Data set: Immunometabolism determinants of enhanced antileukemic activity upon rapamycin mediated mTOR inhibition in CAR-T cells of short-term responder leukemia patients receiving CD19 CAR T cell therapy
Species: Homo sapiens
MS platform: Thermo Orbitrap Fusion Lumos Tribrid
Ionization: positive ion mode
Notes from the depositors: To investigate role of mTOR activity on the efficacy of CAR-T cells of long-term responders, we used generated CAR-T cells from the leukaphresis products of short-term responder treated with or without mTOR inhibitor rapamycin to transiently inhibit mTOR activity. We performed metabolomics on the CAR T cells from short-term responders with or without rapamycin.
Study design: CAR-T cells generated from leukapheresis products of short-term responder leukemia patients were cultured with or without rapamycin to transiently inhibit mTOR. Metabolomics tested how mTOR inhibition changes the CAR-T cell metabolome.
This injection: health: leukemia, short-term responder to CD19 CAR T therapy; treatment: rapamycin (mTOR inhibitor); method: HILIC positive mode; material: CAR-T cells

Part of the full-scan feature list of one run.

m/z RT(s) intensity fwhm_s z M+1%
194.855 588 2.9e5 4 - -
346.989 588 1.5e5 5 - -
131.118 588 1.2e5 5 - -
81.045 589 5.5e5 9 - -
164.007 589 1.2e5 5 - -
196.952 590 2.0e5 3 - -
256.095 590 1.8e5 2 - -
164.128 590 1.6e5 5 - -
122.071 590 1.5e6 5 - -
156.042 590 1.1e6 10 - -
136.932 590 6.8e5 8 - -
94.930 590 6.2e5 10 - -
156.079 590 5.3e5 11 - -
312.902 590 4.3e5 10 - -
278.952 590 1.4e5 2 - -
136.948 591 1.2e6 7 - -
144.048 591 5.7e5 4 - -
136.950 591 5.3e5 6 - -
166.951 591 4.0e5 8 - -
340.978 591 3.5e5 6 - -
438.955 591 3.3e5 6 - -
314.898 591 1.9e5 3 - -
375.098 591 1.6e5 2 - -
365.920 591 1.4e5 4 - -
504.804 591 7.7e5 8 - -
290.884 591 6.9e5 10 - -
512.874 591 5.9e5 7 - -
210.873 591 3.2e5 9 - -
338.888 591 3.2e5 5 - -
362.905 591 3.1e5 8 - -
116.891 591 2.3e5 14 - -
114.893 592 1.2e6 17 - -
516.831 592 7.3e5 5 - -
178.873 592 5.7e5 12 - -
602.781 592 4.8e5 7 - -
470.806 592 3.0e5 9 - -
124.923 592 1.9e5 7 - -
83.724 592 1.9e5 4 - -
212.870 592 1.8e5 8 - -
514.832 592 1.4e6 6 - -
79.990 592 1.3e6 4 - -
140.936 592 1.1e6 7 - -
614.808 592 5.3e5 5 - -
514.872 592 2.8e5 6 - -
137.940 592 2.2e5 5 - -
248.933 592 2.0e5 4 - -
140.942 592 1.6e5 6 - -
612.809 593 9.7e5 5 - -
222.900 593 6.9e5 6 - -
506.801 593 5.8e5 7 - -
406.827 593 5.6e5 9 - -
418.854 593 4.4e5 6 - -
237.892 593 3.0e5 10 - -
178.288 593 2.5e5 7 - -
686.785 593 1.6e5 3 - -
416.856 594 1.3e6 6 - -
710.786 594 3.7e5 5 - -
610.851 594 3.5e5 6 - -
684.786 594 2.6e5 6 - -
394.904 594 2.2e5 9 - -
702.754 594 2.0e5 6 - -
712.783 594 1.9e5 5 - -
808.763 594 1.9e5 4 - -
77.926 594 1.9e5 6 - -
83.722 594 1.7e5 4 - -
164.935 594 1.4e5 4 - -
122.925 594 1.3e6 7 - -
332.913 594 7.0e5 7 - -
139.942 594 6.5e5 7 - -
728.799 594 6.4e5 5 - -
604.779 594 4.7e5 7 - -
83.223 594 4.4e5 6 - -
319.882 594 4.1e5 6 - -
599.922 594 3.7e5 7 - -
83.224 594 3.7e5 6 - -
220.942 594 3.3e5 10 - -
826.776 594 3.1e5 6 - -
322.875 594 2.4e5 7 - -
697.899 594 2.4e5 5 - -
825.780 594 2.2e5 5 - -
435.871 594 2.2e5 5 - -
601.920 594 2.2e5 5 - -
235.930 594 1.4e5 5 - -
414.897 595 1.0e6 8 - -
403.968 595 1.0e6 6 1 15
372.829 595 5.8e5 9 - -
312.845 595 3.7e5 8 - -
81.988 595 2.2e5 7 - -
212.852 595 1.7e5 19 - -
178.951 595 1.4e5 6 - -
83.060 595 8.5e5 2 - -
408.825 595 4.9e5 7 - -
501.945 595 4.7e5 3 - -
416.896 595 3.0e5 7 - -
307.989 595 2.7e5 6 - -
292.882 595 2.6e5 3 - -
152.935 595 1.9e5 7 - -
700.756 595 1.7e5 7 - -
305.991 596 1.2e6 6 - -
490.883 596 2.6e5 9 - -
503.942 596 2.2e5 3 - -
335.869 596 2.0e5 6 - -
192.907 596 2.0e5 2 - -
294.930 596 8.8e5 12 - -
392.906 596 7.4e5 10 - -
298.987 596 5.7e5 4 - -
410.879 596 2.2e5 8 - -
396.964 596 2.1e5 4 - -
374.827 596 1.9e5 10 - -
261.031 597 9.4e5 6 - -
189.052 597 2.6e5 11 - -
330.788 597 1.7e5 4 - -
371.101 597 1.5e5 28 - -
96.928 597 1.4e5 8 - -
233.079 598 6.3e5 8 - -
365.920 598 1.4e5 6 - -
86.096 598 1.3e6 5 1 7
223.075 598 1.1e6 6 1 8
100.087 598 3.8e5 3 - -
164.128 598 2.3e5 5 - -
277.105 598 1.9e5 16 - -
94.930 599 6.9e5 5 - -
124.087 599 4.2e5 3 - -
196.952 599 2.4e5 13 - -
288.840 599 1.2e5 5 - -
232.811 599 3.1e5 12 - -
266.839 599 1.2e5 6 - -
284.805 599 1.2e5 6 - -
176.139 600 2.3e5 12 - -
98.071 600 1.4e5 9 - -
164.007 600 1.3e5 25 - -
269.966 600 1.2e5 13 - -
102.128 600 1.1e6 24 - -
89.035 600 3.8e5 4 - -
265.177 600 2.2e5 29 1 13
100.087 601 5.0e5 3 - -
105.954 601 1.2e5 27 - -
83.060 602 1.5e6 15 - -
124.087 602 5.9e5 5 - -
162.009 602 2.4e5 27 - -
164.946 602 1.2e5 9 - -
122.081 602 1.7e5 7 - -
100.087 603 4.7e5 4 - -
121.084 603 2.9e5 18 - -
160.108 603 6.2e5 9 1 7
130.159 603 4.4e5 8 - -
119.126 603 1.7e5 27 - -
121.966 604 2.9e5 4 - -
81.045 605 5.2e5 10 - -
89.035 605 4.9e5 5 - -
88.076 605 2.8e5 8 - -
95.060 605 2.6e5 2 - -
122.081 605 2.2e5 3 - -
237.090 605 2.1e5 18 - -
139.915 606 3.1e5 24 - -
160.901 606 1.9e5 12 - -
194.855 606 3.7e5 14 - -
88.076 607 3.5e5 2 - -
121.966 608 2.6e5 19 - -
217.004 608 1.4e5 6 - -
179.049 608 3.9e5 6 - -
402.929 608 1.4e5 9 - -
239.149 608 1.4e5 24 - -
158.129 609 5.2e5 6 - -
122.081 609 4.4e5 4 - -
89.035 609 4.4e5 5 - -
100.112 609 1.5e5 23 - -
88.076 609 3.6e5 2 - -
266.081 609 1.5e5 11 - -
401.125 609 1.4e5 7 - -
81.045 611 5.2e5 4 - -
363.170 611 4.6e5 9 1 15
86.096 611 4.0e5 3 - -
107.090 611 1.6e5 18 - -
138.091 611 1.5e5 27 - -
133.032 611 1.5e5 8 - -
150.058 611 7.3e5 7 1 6
225.091 611 2.1e5 9 - -
117.066 611 1.2e5 9 - -
133.097 612 3.3e5 7 - -
116.071 612 2.9e5 9 - -
139.123 612 2.2e5 26 - -
220.075 612 1.8e5 5 - -
386.956 612 1.6e5 12 - -
158.154 612 1.6e5 25 - -
197.128 612 1.2e5 21 - -
328.997 612 1.2e6 11 1 12
103.955 612 2.3e5 4 - -
147.076 613 5.4e5 18 1 8
95.060 613 3.0e5 9 - -
101.071 613 1.3e5 27 - -
199.180 613 1.3e5 28 - -
88.076 613 3.3e5 2 - -
102.055 613 2.7e5 44 - -
505.163 613 1.4e5 8 - -
195.123 614 6.5e5 27 - -
122.081 614 5.8e5 5 - -
130.159 614 5.0e5 14 - -
151.096 614 4.2e5 30 - -
262.086 614 2.7e5 22 - -
332.059 614 2.6e5 12 - -
97.991 614 1.3e5 20 - -
313.023 615 1.1e6 13 1 11
251.070 615 2.7e5 12 - -
91.050 615 2.1e5 16 - -
152.047 615 1.7e5 26 - -
389.009 615 1.2e5 10 - -
275.067 615 1.2e6 12 1 9
129.066 615 1.5e5 20 - -
194.118 616 1.7e5 16 - -
311.139 616 1.5e5 8 - -
130.097 616 1.4e5 15 - -
103.955 616 2.4e5 6 - -
721.506 616 1.2e5 24 - -
125.107 617 7.3e5 21 - -
375.098 617 2.2e5 15 - -
663.453 617 1.4e5 26 - -
154.005 617 1.3e5 22 - -
81.045 618 5.1e5 9 - -
157.108 618 1.4e5 19 - -
158.012 618 4.2e5 24 - -
210.993 618 2.1e5 19 - -
97.076 618 2.1e5 26 - -
202.217 618 2.0e5 27 - -
89.071 618 1.4e5 17 - -
204.020 618 1.4e5 18 - -
228.020 619 4.7e5 15 - -
252.020 619 4.7e5 18 - -
139.988 619 3.1e5 23 - -
157.975 619 2.8e5 25 - -
293.128 619 2.7e5 6 - -
187.144 619 2.6e5 8 - -
128.082 619 2.4e5 19 - -
85.028 619 2.1e5 4 - -
446.135 619 1.8e5 14 1 21
229.004 619 1.4e5 13 - -
124.087 620 5.8e5 4 - -
130.159 620 4.6e5 7 - -
86.096 620 3.1e5 4 - -
469.142 620 1.3e5 6 - -
146.092 620 1.2e5 17 - -
122.081 621 7.9e5 8 1 6
200.023 621 7.3e5 24 1 8
165.051 621 4.3e5 24 1 14
131.118 621 4.0e5 2 - -
175.001 621 2.0e5 24 - -
205.983 621 1.9e5 4 - -
314.057 621 5.7e5 4 1 17
104.071 621 2.0e5 8 - -
219.027 622 5.6e5 4 - -
279.039 622 5.2e5 6 1 11
213.090 622 1.8e5 8 - -
359.124 622 1.7e5 7 - -
96.922 622 1.6e5 21 - -
430.161 622 1.4e5 6 1 26
102.128 622 9.2e5 5 - -
225.208 622 6.1e5 10 - -
114.066 622 3.8e5 4 - -
190.009 622 2.9e5 3 - -
383.116 622 2.2e5 3 - -
103.955 622 2.2e5 3 - -
116.082 622 1.6e5 5 - -
274.083 622 1.2e5 4 - -
298.083 623 1.3e6 4 - -
297.049 623 8.6e5 5 1 9
76.076 623 1.8e5 3 - -
162.907 623 1.7e5 3 - -
180.979 624 5.8e5 3 - -
217.105 624 5.4e5 3 - -
133.982 624 4.2e5 3 - -
120.966 624 1.9e5 2 - -
107.967 624 1.6e5 2 - -
222.005 624 1.4e5 2 - -
128.953 624 1.5e6 5 - -
202.969 624 1.3e6 2 - -
262.982 624 1.3e6 3 - -
344.984 624 1.2e6 3 - -
226.988 624 1.2e6 3 - -
320.065 624 5.4e5 2 - -
280.954 624 3.8e5 3 - -
173.078 624 3.6e5 3 - -
374.963 625 1.3e6 3 - -
456.966 625 1.1e6 2 - -
399.214 625 1.1e6 2 - -
162.050 625 1.1e6 3 - -
169.094 625 1.1e6 3 - -
538.969 625 9.3e5 3 - -
317.212 625 7.6e5 2 - -
426.988 625 6.4e5 3 - -
530.981 625 6.1e5 2 - -
246.951 625 1.1e6 5 - -
448.978 625 1.0e6 3 - -
826.124 626 1.4e6 4 - -
490.963 626 6.3e5 3 - -
408.960 626 8.5e5 4 - -
567.989 626 5.4e5 3 - -
354.009 628 8.0e5 9 - -
664.998 629 1.5e6 6 - -
556.009 629 1.2e6 9 - -
273.803 629 1.0e6 7 - -
843.520 629 1.3e6 8 - -
242.037 629 1.1e6 4 - -
87.751 629 1.0e6 9 - -
128.754 629 6.8e5 10 - -
75.446 630 1.1e6 8 - -
108.253 630 1.1e6 6 - -
108.250 630 1.0e6 9 - -
128.751 630 9.5e5 9 - -
283.014 630 9.3e5 7 - -
884.523 631 1.2e6 5 - -
87.750 631 1.1e6 9 - -
146.019 631 1.1e6 9 - -
75.447 631 1.0e6 7 - -
406.044 631 9.4e5 7 - -
408.960 631 7.3e5 6 - -
84.558 631 4.9e5 3 - -
116.071 633 1.4e6 9 - -
543.981 634 8.2e5 2 - -
826.009 634 9.0e5 3 - -
584.983 634 6.9e5 6 - -
567.989 634 4.5e5 5 - -
316.983 635 1.1e6 2 - -
171.982 635 1.0e6 3 - -
253.985 635 5.9e5 3 - -
104.999 635 3.6e5 7 - -
488.047 635 3.3e5 6 - -
721.001 635 1.2e6 7 - -
398.985 635 1.1e6 2 - -
268.096 635 1.0e6 3 - -
480.989 635 8.5e5 2 - -
290.078 635 4.7e5 3 - -
530.981 635 3.9e5 6 - -
273.801 636 2.2e5 3 - -
228.984 636 2.0e5 5 - -
448.978 636 7.6e5 7 - -
498.112 636 6.7e5 5 - -
526.987 636 5.6e5 7 2 43
252.103 636 5.3e5 6 - -
490.963 636 4.5e5 6 - -
140.105 636 3.5e5 19 - -
284.993 636 2.9e5 3 - -
374.963 637 9.1e5 7 - -
461.994 637 5.3e5 6 - -
268.971 637 4.4e5 3 - -
543.999 637 4.1e5 5 - -
379.992 637 3.8e5 6 - -
620.972 637 3.6e5 5 - -
536.001 637 3.5e5 3 - -
135.003 637 2.0e5 5 - -
292.960 638 1.3e6 7 - -
366.975 638 9.9e5 7 - -
133.982 638 1.1e6 7 - -
128.953 638 9.7e5 7 - -
202.969 638 8.1e5 7 - -
226.988 638 7.9e5 6 - -
312.005 638 4.9e5 3 - -
274.027 638 2.6e5 2 - -
722.006 638 2.3e5 3 - -
83.060 639 1.2e6 11 - -
269.012 639 4.3e5 6 - -
271.973 639 3.1e5 5 - -
147.998 639 2.7e5 6 - -
192.024 639 2.5e5 2 - -
410.956 639 2.1e5 2 - -
476.010 639 1.8e5 2 - -
74.096 639 7.7e5 7 - -
426.988 639 5.1e5 6 - -
326.020 639 2.9e5 5 - -
186.978 639 2.5e5 3 - -
362.957 639 2.3e5 6 - -
173.078 640 4.4e5 21 - -
162.014 640 4.2e5 4 - -
244.017 640 2.2e5 2 - -
250.178 640 2.2e5 3 - -
140.068 640 1.4e5 3 - -
420.023 640 1.0e6 7 1 18
436.017 640 5.8e5 3 - -
502.026 640 5.3e5 7 - -
601.029 640 3.4e5 3 - -
683.031 640 2.5e5 2 - -
600.023 640 2.3e5 2 - -
584.029 640 2.2e5 3 - -
311.001 640 1.9e5 2 - -
437.023 641 1.5e6 5 - -
519.026 641 7.6e5 3 1 29
504.035 641 3.4e5 6 - -
286.982 641 2.3e5 5 - -
299.998 641 2.3e5 5 - -
278.016 641 1.8e5 5 - -
603.039 641 1.8e5 2 - -
273.982 641 1.7e5 7 - -
277.999 641 1.7e5 6 - -
422.032 642 5.9e5 6 - -
665.069 642 5.1e5 4 - -
106.086 642 4.4e5 7 - -
195.996 642 2.5e5 6 - -
336.002 642 2.0e5 5 - -
204.979 642 1.9e5 6 - -
314.021 642 1.2e5 3 - -
362.011 642 1.2e5 5 - -
